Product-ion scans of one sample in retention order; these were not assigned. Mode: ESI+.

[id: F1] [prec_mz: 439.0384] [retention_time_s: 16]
m/z, Intensity (%)
96.9223, 20
98.9190, 10
185.0428, 19
203.0526, 46
217.0708, 7
247.0439, 26
247.0803, 13
261.0617, 9
365.1059, 100
366.1122, 7
381.0759, 10
END

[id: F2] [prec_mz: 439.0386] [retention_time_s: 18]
m/z, Intensity (%)
96.9222, 29
98.9192, 13
185.0435, 22
203.0530, 52
204.0583, 7
217.0695, 10
229.0318, 5
244.0770, 7
247.0428, 32
247.0800, 29
248.0455, 8
259.0778, 10
261.0595, 19
365.1068, 100
366.1101, 12
367.1145, 6
381.0788, 8
END

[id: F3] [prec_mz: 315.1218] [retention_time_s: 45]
m/z, Intensity (%)
105.0330, 15
106.0647, 5
107.0504, 14
134.0622, 12
135.0448, 14
137.0599, 14
145.0626, 5
149.0604, 65
150.0625, 6
151.0758, 5
152.0708, 100
153.0744, 15
173.0612, 5
175.0761, 6
179.0709, 4
185.0612, 5
194.0805, 6
203.0695, 6
END

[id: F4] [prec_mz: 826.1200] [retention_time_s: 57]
m/z, Intensity (%)
188.0709, 25
205.0980, 15
622.0280, 100
623.0314, 14
END

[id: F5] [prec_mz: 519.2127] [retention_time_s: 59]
m/z, Intensity (%)
146.0589, 12
159.0925, 4
188.0710, 100
189.0753, 17
205.0975, 27
END

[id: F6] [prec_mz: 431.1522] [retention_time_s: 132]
m/z, Intensity (%)
177.0120, 4
287.1089, 11
369.1514, 22
370.1544, 7
371.1352, 5
413.1395, 5
431.1530, 100
END

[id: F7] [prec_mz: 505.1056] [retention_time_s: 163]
m/z, Intensity (%)
116.9860, 5
133.0654, 7
158.9928, 10
177.0072, 17
185.0425, 7
189.0066, 4
195.0184, 5
219.0154, 9
237.0236, 4
247.1326, 4
256.9620, 11
262.9732, 5
274.9785, 13
281.1123, 7
298.9744, 7
305.1061, 4
316.9857, 27
323.1160, 21
324.1205, 10
332.9826, 4
334.9966, 21
341.1275, 32
342.1277, 4
361.0553, 4
365.1273, 10
379.0616, 4
425.1525, 6
443.1632, 5
505.1055, 100
END

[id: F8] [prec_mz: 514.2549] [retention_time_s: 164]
m/z, Intensity (%)
112.1114, 5
129.1404, 11
238.1568, 11
239.1405, 4
255.1585, 6
256.1644, 10
259.0972, 100
260.1001, 16
372.1931, 15
373.1964, 9
425.1697, 5
496.2460, 16
497.2446, 11
511.1213, 32
512.1259, 9
514.2534, 31
END

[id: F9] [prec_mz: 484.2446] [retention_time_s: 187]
m/z, Intensity (%)
198.1239, 6
229.0861, 100
230.0878, 15
238.1546, 12
239.1396, 7
255.1597, 4
256.1665, 8
342.1807, 17
343.1725, 6
372.1882, 9
465.1391, 7
466.2320, 31
467.2184, 6
484.2428, 21
END

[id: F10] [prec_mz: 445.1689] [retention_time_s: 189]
m/z, Intensity (%)
103.0407, 1
237.0274, 1
301.1270, 7
317.0888, 1
329.0811, 1
343.1374, 3
383.1681, 22
384.1707, 4
385.1497, 8
427.1564, 6
428.1598, 2
443.1873, 1
445.1682, 100
END

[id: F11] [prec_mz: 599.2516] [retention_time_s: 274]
m/z, Intensity (%)
138.0923, 8
163.0383, 5
180.1015, 8
251.1213, 4
295.0647, 6
297.1232, 7
370.1561, 5
388.1664, 15
404.1596, 8
414.1445, 10
420.1550, 9
432.1564, 100
433.1602, 27
446.1693, 5
456.1694, 4
539.2289, 7
557.2385, 5
581.2352, 14
582.2381, 5
599.2477, 32
END

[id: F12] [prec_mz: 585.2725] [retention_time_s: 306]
m/z, Intensity (%)
263.1216, 6
297.1241, 12
309.1242, 100
310.1266, 16
311.1382, 34
312.1425, 9
337.1090, 6
418.2153, 48
419.2160, 16
420.2195, 7
432.1880, 6
434.1736, 28
444.1913, 12
445.2020, 7
458.1689, 8
460.2220, 52
461.2280, 22
476.1897, 11
488.2162, 7
488.3214, 5
558.0139, 10
567.2616, 12
585.2676, 33
END

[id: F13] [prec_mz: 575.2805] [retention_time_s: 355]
m/z, Intensity (%)
245.0640, 6
289.0547, 27
290.0549, 5
489.2778, 5
490.2859, 5
531.2996, 13
532.2939, 5
575.2839, 100
END

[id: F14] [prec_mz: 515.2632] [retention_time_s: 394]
m/z, Intensity (%)
104.1067, 29
124.9985, 5
184.0742, 95
500.3191, 6
515.2646, 100
END

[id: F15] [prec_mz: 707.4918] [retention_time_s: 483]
m/z, Intensity (%)
133.0871, 1
337.1037, 1
578.5225, 2
579.5159, 2
707.4905, 100
END

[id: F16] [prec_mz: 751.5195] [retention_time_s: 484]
m/z, Intensity (%)
493.3901, 5
577.5287, 4
751.5170, 100
END

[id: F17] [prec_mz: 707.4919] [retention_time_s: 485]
m/z, Intensity (%)
291.2323, 2
578.5163, 2
707.4915, 100
END

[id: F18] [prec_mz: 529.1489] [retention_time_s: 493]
m/z, Intensity (%)
413.1068, 14
414.1093, 9
429.0974, 7
439.1175, 15
457.1306, 71
458.1307, 20
467.1176, 9
468.1236, 5
485.1251, 86
486.1167, 12
487.1294, 5
525.8552, 6
526.3524, 7
529.1501, 100
END

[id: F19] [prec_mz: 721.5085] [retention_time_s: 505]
m/z, Intensity (%)
148.9982, 3
541.3972, 2
600.5067, 2
719.4879, 2
721.5092, 100
END

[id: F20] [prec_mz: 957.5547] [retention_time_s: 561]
m/z, Intensity (%)
333.2458, 1
334.2435, 1
335.2593, 1
679.3285, 3
680.3419, 1
681.3455, 3
682.3486, 1
957.5549, 100
END

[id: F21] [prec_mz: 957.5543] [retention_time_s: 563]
m/z, Intensity (%)
333.2441, 1
335.2583, 1
336.2560, 1
487.2647, 1
679.3281, 5
680.3344, 1
681.3463, 3
682.3456, 1
795.5005, 1
796.5120, 1
957.5559, 100
END

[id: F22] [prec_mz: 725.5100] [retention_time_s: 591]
m/z, Intensity (%)
95.0872, 8
109.1011, 11
137.1322, 6
147.1158, 6
148.9970, 100
151.1499, 5
167.0109, 6
183.0455, 8
245.2241, 7
263.2359, 11
265.2509, 8
337.2739, 7
341.3048, 8
443.2487, 6
469.2740, 9
551.5071, 6
575.5056, 9
577.5214, 33
578.5190, 10
579.5316, 7
583.4728, 7
596.4719, 14
597.4843, 24
598.4885, 8
599.5004, 58
600.5076, 31
601.5193, 43
602.5181, 10
603.5347, 53
604.5112, 6
722.4911, 6
723.4862, 18
723.5762, 5
723.6124, 9
725.5092, 61
END

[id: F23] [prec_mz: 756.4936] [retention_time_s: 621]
m/z, Intensity (%)
95.0857, 3
97.1035, 3
147.1156, 4
184.0772, 5
239.2370, 3
243.2101, 3
261.2246, 8
262.2269, 4
313.2739, 17
314.2769, 7
335.2574, 6
336.2619, 3
337.1070, 3
475.2920, 3
573.4956, 9
574.4927, 3
575.5103, 4
592.4930, 5
627.4645, 3
629.5446, 5
630.5642, 4
631.3984, 3
631.5510, 3
733.4905, 8
733.9856, 6
753.5290, 4
756.4908, 100
END

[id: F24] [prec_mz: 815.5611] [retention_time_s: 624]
m/z, Intensity (%)
175.1360, 3
184.0695, 5
337.1139, 5
389.2521, 3
505.3403, 3
629.5501, 5
687.6278, 10
688.6385, 5
812.5341, 3
813.5029, 5
815.5607, 100
END

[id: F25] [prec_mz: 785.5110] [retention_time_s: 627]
m/z, Intensity (%)
115.0767, 2
184.0764, 7
337.0984, 2
337.1712, 2
417.2531, 3
475.2892, 3
573.4881, 2
600.5135, 2
601.5193, 2
762.5135, 4
763.0249, 2
785.5128, 100
END

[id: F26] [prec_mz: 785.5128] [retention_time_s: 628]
m/z, Intensity (%)
87.0443, 2
184.0750, 6
200.1238, 4
335.1616, 2
341.1953, 2
417.2451, 2
475.2891, 3
591.3729, 2
599.5078, 4
601.5195, 2
603.5378, 2
641.5185, 2
649.4139, 2
707.4657, 1
762.5032, 4
763.0222, 2
765.4977, 2
783.5657, 3
785.5117, 100
END

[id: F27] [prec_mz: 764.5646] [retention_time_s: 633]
m/z, Intensity (%)
108.0868, 2
184.0746, 5
195.0010, 2
241.1910, 4
259.2039, 4
313.2743, 12
333.2433, 6
571.4745, 3
575.5056, 2
576.5063, 3
577.5184, 9
578.5256, 4
589.4839, 2
637.6058, 2
764.5642, 100
END

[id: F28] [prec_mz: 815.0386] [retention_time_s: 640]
m/z, Intensity (%)
87.0454, 3
184.0760, 2
337.2726, 3
687.6273, 11
688.6430, 4
791.5361, 3
792.0324, 2
813.4794, 3
815.0356, 100
END

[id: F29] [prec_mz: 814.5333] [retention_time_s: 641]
m/z, Intensity (%)
417.2525, 4
475.2955, 4
649.4211, 4
687.6289, 11
688.6456, 4
814.5327, 100
END

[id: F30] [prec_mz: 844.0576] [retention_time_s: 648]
m/z, Intensity (%)
87.0452, 3
171.1000, 1
200.1192, 1
229.1442, 2
270.9042, 2
417.2484, 2
418.2482, 1
475.2914, 3
533.3315, 3
591.3772, 2
649.4104, 3
707.4529, 2
708.4600, 1
765.5001, 1
766.5206, 1
820.5411, 2
821.0483, 3
823.5387, 2
841.5682, 2
844.0568, 100
END

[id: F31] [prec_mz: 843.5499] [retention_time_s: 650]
m/z, Intensity (%)
87.0456, 2
203.1295, 2
262.2545, 5
263.2402, 3
280.2644, 6
281.2598, 2
298.2715, 3
313.2766, 2
417.2493, 4
475.2857, 3
533.3318, 2
591.3771, 2
643.5806, 2
649.4196, 2
650.4046, 2
660.6000, 9
661.6008, 4
662.6001, 3
678.6134, 6
679.5900, 2
707.4613, 2
765.4882, 2
775.5267, 3
776.5329, 3
820.5610, 3
823.5564, 3
843.5549, 100
END

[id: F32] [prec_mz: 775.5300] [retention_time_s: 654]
m/z, Intensity (%)
148.9957, 4
497.3113, 8
519.2903, 8
520.2966, 4
635.4670, 3
773.5118, 7
775.5357, 100
END

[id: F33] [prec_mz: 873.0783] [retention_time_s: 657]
m/z, Intensity (%)
117.0916, 1
157.1221, 2
200.1193, 3
417.2442, 2
475.2857, 4
476.2869, 2
533.3340, 2
591.3769, 3
649.4130, 3
707.4586, 3
708.4556, 2
765.4950, 3
766.4849, 1
825.5406, 1
849.5693, 2
850.0785, 1
873.0760, 100
END

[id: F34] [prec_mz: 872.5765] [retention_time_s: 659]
m/z, Intensity (%)
200.1190, 2
229.1414, 2
417.2485, 2
533.3342, 3
591.3748, 2
649.4184, 3
707.4586, 3
765.5027, 4
823.5383, 2
849.5781, 2
870.1008, 2
870.5939, 2
872.5768, 100
END

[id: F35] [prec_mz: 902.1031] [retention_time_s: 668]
m/z, Intensity (%)
87.0446, 2
359.2028, 1
417.2433, 2
475.2906, 2
533.3276, 3
591.3703, 4
592.3768, 2
649.4036, 2
707.4761, 2
708.4495, 1
765.4981, 4
823.5441, 1
878.5879, 1
881.5726, 2
899.5580, 1
899.6305, 2
900.3760, 1
902.1011, 100
END

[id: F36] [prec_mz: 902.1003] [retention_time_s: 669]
m/z, Intensity (%)
87.0451, 1
200.1224, 2
417.2490, 2
475.2875, 3
533.3335, 3
591.3833, 3
592.3715, 2
649.4208, 3
707.4631, 2
736.4879, 2
765.5020, 2
823.5413, 2
878.5993, 1
879.0876, 1
879.5974, 2
881.5825, 2
899.1203, 1
899.6074, 2
902.0984, 100
END

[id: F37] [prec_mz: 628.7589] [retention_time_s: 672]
m/z, Intensity (%)
625.3916, 7
628.7594, 100
END

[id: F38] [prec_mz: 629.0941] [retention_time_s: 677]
m/z, Intensity (%)
438.7957, 5
613.0773, 7
629.0920, 100
END

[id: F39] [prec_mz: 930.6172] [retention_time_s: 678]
m/z, Intensity (%)
117.0933, 2
200.1198, 2
203.1276, 2
389.2628, 2
417.2504, 2
475.2947, 3
533.3249, 5
591.3698, 3
649.4075, 3
707.4564, 3
765.4949, 3
928.1375, 2
928.6432, 4
930.6179, 100
END

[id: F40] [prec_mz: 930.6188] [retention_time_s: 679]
m/z, Intensity (%)
99.0825, 2
157.1245, 1
475.2932, 3
591.3795, 2
649.4167, 4
650.4259, 2
707.4564, 4
708.4609, 2
765.4901, 2
823.5325, 2
864.6558, 3
865.6475, 2
881.5882, 2
882.5898, 2
928.1451, 2
930.6188, 100
END

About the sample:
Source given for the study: food metagenome
Acquired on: maXis
Sample: method: dilution 1x; material: borage blue flower
Dataset: GFOP - subsets - Qemistree
Repository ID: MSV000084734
